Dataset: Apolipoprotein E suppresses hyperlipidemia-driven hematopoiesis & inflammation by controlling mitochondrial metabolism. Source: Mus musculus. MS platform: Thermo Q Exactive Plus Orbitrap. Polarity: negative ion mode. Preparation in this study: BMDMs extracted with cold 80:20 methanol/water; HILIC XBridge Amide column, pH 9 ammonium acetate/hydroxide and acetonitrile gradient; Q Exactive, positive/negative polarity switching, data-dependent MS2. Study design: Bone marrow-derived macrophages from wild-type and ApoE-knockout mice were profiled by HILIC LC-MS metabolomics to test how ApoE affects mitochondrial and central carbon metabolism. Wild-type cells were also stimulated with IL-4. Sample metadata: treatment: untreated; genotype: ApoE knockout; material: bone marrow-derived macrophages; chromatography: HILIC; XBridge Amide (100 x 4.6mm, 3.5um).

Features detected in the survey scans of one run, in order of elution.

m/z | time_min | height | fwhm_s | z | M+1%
180.042 | 3.74 | 7.8e4 | 8 | - | -
195.087 | 3.74 | 6.6e4 | 23 | - | -
164.072 | 3.77 | 9.3e5 | 7 | - | -
341.161 | 3.77 | 8.1e5 | 8 | - | -
211.134 | 3.77 | 7.6e5 | 15 | - | -
257.103 | 3.77 | 6.7e5 | 17 | - | -
125.900 | 3.77 | 5.6e5 | 32 | - | -
285.171 | 3.77 | 4.8e5 | 22 | 1 | 26
297.207 | 3.77 | 4.2e5 | 21 | - | -
790.568 | 3.77 | 3.1e5 | 7 | - | -
134.865 | 3.77 | 3.0e5 | 25 | - | -
136.863 | 3.77 | 1.5e5 | 18 | - | -
325.132 | 3.77 | 1.2e5 | 12 | - | -
301.145 | 3.77 | 1.2e5 | 22 | - | -
303.049 | 3.80 | 9.6e5 | 12 | - | -
73.030 | 3.80 | 5.8e5 | 252 | - | -
132.868 | 3.80 | 5.4e5 | 27 | - | -
281.118 | 3.80 | 3.6e5 | 7 | - | -
99.082 | 3.80 | 3.5e5 | 10 | - | -
251.165 | 3.80 | 3.1e5 | 13 | - | -
279.004 | 3.80 | 3.0e5 | 13 | - | -
355.176 | 3.80 | 2.9e5 | 13 | - | -
325.202 | 3.80 | 1.8e5 | 18 | - | -
249.044 | 3.80 | 1.8e5 | 8 | - | -
369.159 | 3.80 | 1.4e5 | 10 | - | -
300.190 | 3.80 | 8.1e4 | 13 | - | -
119.039 | 3.80 | 6.8e4 | 28 | - | -
191.108 | 3.83 | 9.7e5 | 8 | - | -
267.091 | 3.83 | 8.1e5 | 15 | - | -
342.175 | 3.83 | 7.2e5 | 7 | 1 | 37
313.239 | 3.83 | 6.6e5 | 10 | 1 | 15
169.124 | 3.83 | 6.4e5 | 10 | - | -
449.152 | 3.83 | 5.9e5 | 12 | - | -
230.119 | 3.83 | 5.7e5 | 7 | - | -
249.117 | 3.83 | 5.3e5 | 20 | - | -
277.007 | 3.83 | 4.2e5 | 12 | - | -
311.127 | 3.83 | 3.7e5 | 8 | - | -
137.036 | 3.83 | 3.4e5 | 5 | - | -
239.165 | 3.83 | 3.3e5 | 21 | - | -
237.150 | 3.83 | 1.6e5 | 15 | - | -
155.072 | 3.85 | 9.3e5 | 17 | - | -
174.023 | 3.85 | 6.7e5 | 7 | - | -
193.018 | 3.85 | 4.2e5 | 8 | - | -
293.140 | 3.85 | 3.9e5 | 10 | - | -
101.061 | 3.85 | 3.3e5 | 12 | - | -
315.254 | 3.85 | 3.1e5 | 12 | - | -
351.185 | 3.85 | 2.9e5 | 8 | - | -
114.936 | 3.85 | 2.8e5 | 12 | - | -
250.982 | 3.85 | 2.4e5 | 10 | - | -
327.182 | 3.85 | 2.3e5 | 22 | - | -
319.155 | 3.85 | 1.7e5 | 8 | - | -
181.124 | 3.85 | 1.6e5 | 21 | - | -
319.168 | 3.85 | 1.4e5 | 8 | - | -
245.103 | 3.88 | 1.1e6 | 8 | - | -
271.155 | 3.88 | 1.1e6 | 12 | - | -
269.176 | 3.88 | 1.0e6 | 10 | 1 | 15
297.147 | 3.88 | 9.7e5 | 7 | - | -
500.278 | 3.88 | 9.6e5 | 5 | - | -
554.348 | 3.88 | 9.6e5 | 5 | - | -
305.161 | 3.88 | 8.9e5 | 8 | - | -
273.207 | 3.88 | 8.5e5 | 8 | - | -
582.379 | 3.88 | 8.4e5 | 7 | - | -
275.150 | 3.88 | 8.2e5 | 10 | - | -
259.119 | 3.88 | 8.1e5 | 10 | - | -
143.071 | 3.88 | 7.4e5 | 8 | - | -
207.070 | 3.88 | 7.2e5 | 7 | - | -
301.202 | 3.88 | 6.7e5 | 23 | 1 | 21
297.171 | 3.88 | 6.6e5 | 8 | - | -
287.186 | 3.88 | 6.5e5 | 8 | - | -
235.101 | 3.88 | 6.3e5 | 12 | - | -
285.135 | 3.88 | 6.3e5 | 25 | - | -
299.187 | 3.88 | 6.1e5 | 25 | - | -
225.113 | 3.88 | 6.0e5 | 8 | - | -
299.150 | 3.88 | 5.7e5 | 23 | - | -
401.088 | 3.88 | 5.6e5 | 7 | - | -
279.127 | 3.88 | 5.5e5 | 7 | - | -
267.124 | 3.88 | 5.4e5 | 8 | - | -
317.197 | 3.88 | 5.3e5 | 8 | - | -
436.284 | 3.88 | 4.9e5 | 5 | - | -
303.181 | 3.88 | 4.9e5 | 8 | - | -
225.150 | 3.88 | 4.8e5 | 17 | - | -
175.098 | 3.88 | 4.7e5 | 8 | - | -
243.088 | 3.88 | 4.6e5 | 8 | - | -
281.143 | 3.88 | 4.3e5 | 8 | - | -
248.060 | 3.88 | 4.2e5 | 7 | - | -
171.067 | 3.88 | 4.2e5 | 15 | - | -
375.203 | 3.88 | 4.2e5 | 8 | - | -
810.535 | 3.88 | 4.2e5 | 5 | - | -
303.145 | 3.88 | 4.1e5 | 10 | - | -
313.166 | 3.88 | 4.1e5 | 15 | - | -
383.208 | 3.88 | 4.0e5 | 8 | - | -
247.155 | 3.88 | 3.9e5 | 8 | - | -
315.145 | 3.88 | 3.9e5 | 8 | - | -
317.161 | 3.88 | 3.8e5 | 8 | - | -
315.182 | 3.88 | 3.8e5 | 8 | - | -
129.019 | 3.88 | 3.8e5 | 12 | - | -
299.223 | 3.88 | 3.8e5 | 12 | - | -
836.553 | 3.88 | 3.5e5 | 5 | - | -
883.541 | 3.88 | 3.4e5 | 5 | - | -
343.213 | 3.88 | 3.2e5 | 8 | - | -
267.196 | 3.88 | 3.2e5 | 7 | - | -
311.151 | 3.88 | 3.1e5 | 15 | - | -
329.234 | 3.88 | 3.0e5 | 7 | - | -
301.130 | 3.88 | 3.0e5 | 8 | - | -
191.072 | 3.88 | 3.0e5 | 7 | - | -
325.166 | 3.88 | 2.9e5 | 15 | - | -
359.208 | 3.88 | 2.9e5 | 13 | - | -
345.192 | 3.88 | 2.9e5 | 10 | - | -
195.066 | 3.88 | 2.9e5 | 7 | - | -
301.238 | 3.88 | 2.8e5 | 8 | - | -
309.137 | 3.88 | 2.8e5 | 10 | - | -
323.154 | 3.88 | 2.6e5 | 15 | - | -
321.184 | 3.88 | 2.5e5 | 7 | - | -
295.122 | 3.88 | 2.5e5 | 7 | - | -
219.103 | 3.88 | 2.5e5 | 7 | - | -
387.203 | 3.88 | 2.4e5 | 10 | - | -
131.071 | 3.88 | 2.3e5 | 23 | - | -
327.145 | 3.88 | 2.3e5 | 8 | - | -
357.192 | 3.88 | 2.2e5 | 8 | - | -
153.092 | 3.88 | 2.2e5 | 8 | - | -
299.114 | 3.88 | 2.1e5 | 8 | - | -
337.168 | 3.88 | 2.1e5 | 8 | - | -
387.240 | 3.88 | 2.0e5 | 10 | - | -
223.134 | 3.88 | 2.0e5 | 10 | - | -
339.183 | 3.88 | 2.0e5 | 15 | - | -
185.046 | 3.88 | 2.0e5 | 8 | - | -
139.077 | 3.88 | 1.9e5 | 12 | - | -
431.229 | 3.88 | 1.8e5 | 7 | - | -
117.056 | 3.88 | 1.8e5 | 10 | - | -
371.245 | 3.88 | 1.8e5 | 10 | - | -
373.224 | 3.88 | 1.7e5 | 12 | - | -
433.245 | 3.88 | 1.7e5 | 7 | - | -
219.088 | 3.88 | 1.6e5 | 17 | - | -
251.096 | 3.88 | 1.6e5 | 13 | - | -
281.106 | 3.88 | 1.5e5 | 7 | - | -
319.177 | 3.88 | 1.4e5 | 28 | - | -
203.129 | 3.91 | 9.7e5 | 8 | - | -
197.082 | 3.91 | 9.5e5 | 8 | - | -
179.072 | 3.91 | 9.1e5 | 7 | - | -
331.177 | 3.91 | 9.1e5 | 8 | - | -
155.035 | 3.91 | 8.6e5 | 8 | - | -
259.191 | 3.91 | 8.3e5 | 8 | - | -
217.108 | 3.91 | 8.2e5 | 10 | - | -
307.112 | 3.91 | 7.4e5 | 7 | 1 | 25
197.119 | 3.91 | 6.9e5 | 7 | - | -
211.098 | 3.91 | 6.4e5 | 8 | - | -
283.119 | 3.91 | 6.0e5 | 8 | - | -
231.087 | 3.91 | 5.5e5 | 10 | - | -
283.155 | 3.91 | 5.2e5 | 8 | - | -
369.069 | 3.91 | 4.9e5 | 7 | - | -
182.046 | 3.91 | 4.6e5 | 7 | - | -
315.126 | 3.91 | 4.6e5 | 8 | - | -
301.166 | 3.91 | 4.5e5 | 8 | - | -
289.102 | 3.91 | 4.5e5 | 7 | - | -
161.082 | 3.91 | 4.4e5 | 8 | - | -
187.061 | 3.91 | 4.1e5 | 10 | - | -
125.097 | 3.91 | 4.1e5 | 10 | - | -
165.023 | 3.91 | 4.1e5 | 8 | - | -
127.113 | 3.91 | 3.9e5 | 7 | - | -
329.161 | 3.91 | 3.9e5 | 10 | - | -
275.114 | 3.91 | 3.8e5 | 12 | - | -
203.093 | 3.91 | 3.7e5 | 10 | - | -
389.219 | 3.91 | 3.7e5 | 7 | - | -
217.072 | 3.91 | 3.6e5 | 12 | - | -
155.108 | 3.91 | 3.6e5 | 15 | - | -
261.171 | 3.91 | 3.5e5 | 8 | - | -
205.087 | 3.91 | 3.4e5 | 8 | - | -
329.176 | 3.91 | 3.4e5 | 7 | - | -
247.119 | 3.91 | 3.3e5 | 8 | - | -
305.116 | 3.91 | 3.3e5 | 8 | - | -
391.198 | 3.91 | 3.1e5 | 12 | - | -
113.061 | 3.91 | 3.1e5 | 8 | - | -
203.056 | 3.91 | 2.8e5 | 13 | - | -
277.129 | 3.91 | 2.6e5 | 7 | - | -
229.072 | 3.91 | 2.6e5 | 10 | - | -
287.114 | 3.91 | 2.5e5 | 10 | - | -
233.103 | 3.91 | 2.4e5 | 10 | - | -
183.103 | 3.91 | 2.3e5 | 18 | - | -
265.112 | 3.91 | 2.2e5 | 7 | - | -
233.139 | 3.91 | 2.1e5 | 7 | - | -
200.093 | 3.91 | 2.1e5 | 8 | - | -
167.108 | 3.91 | 2.1e5 | 7 | - | -
237.076 | 3.91 | 2.0e5 | 7 | - | -
291.145 | 3.91 | 1.9e5 | 8 | - | -
103.040 | 3.91 | 1.9e5 | 27 | - | -
297.101 | 3.91 | 1.9e5 | 12 | - | -
361.224 | 3.91 | 1.8e5 | 28 | - | -
295.086 | 3.91 | 1.7e5 | 18 | - | -
205.051 | 3.91 | 1.7e5 | 9 | - | -
253.107 | 3.91 | 1.7e5 | 7 | - | -
313.130 | 3.91 | 1.6e5 | 28 | - | -
347.172 | 3.91 | 1.5e5 | 8 | - | -
127.040 | 3.91 | 1.3e5 | 17 | - | -
239.092 | 3.91 | 1.3e5 | 10 | - | -
449.240 | 3.91 | 1.1e5 | 8 | - | -
122.033 | 3.91 | 1.1e5 | 24 | - | -
208.935 | 3.94 | 8.2e5 | 10 | - | -
126.936 | 3.94 | 5.5e5 | 8 | - | -
398.105 | 3.94 | 3.5e5 | 10 | - | -
128.933 | 3.94 | 3.4e5 | 9 | - | -
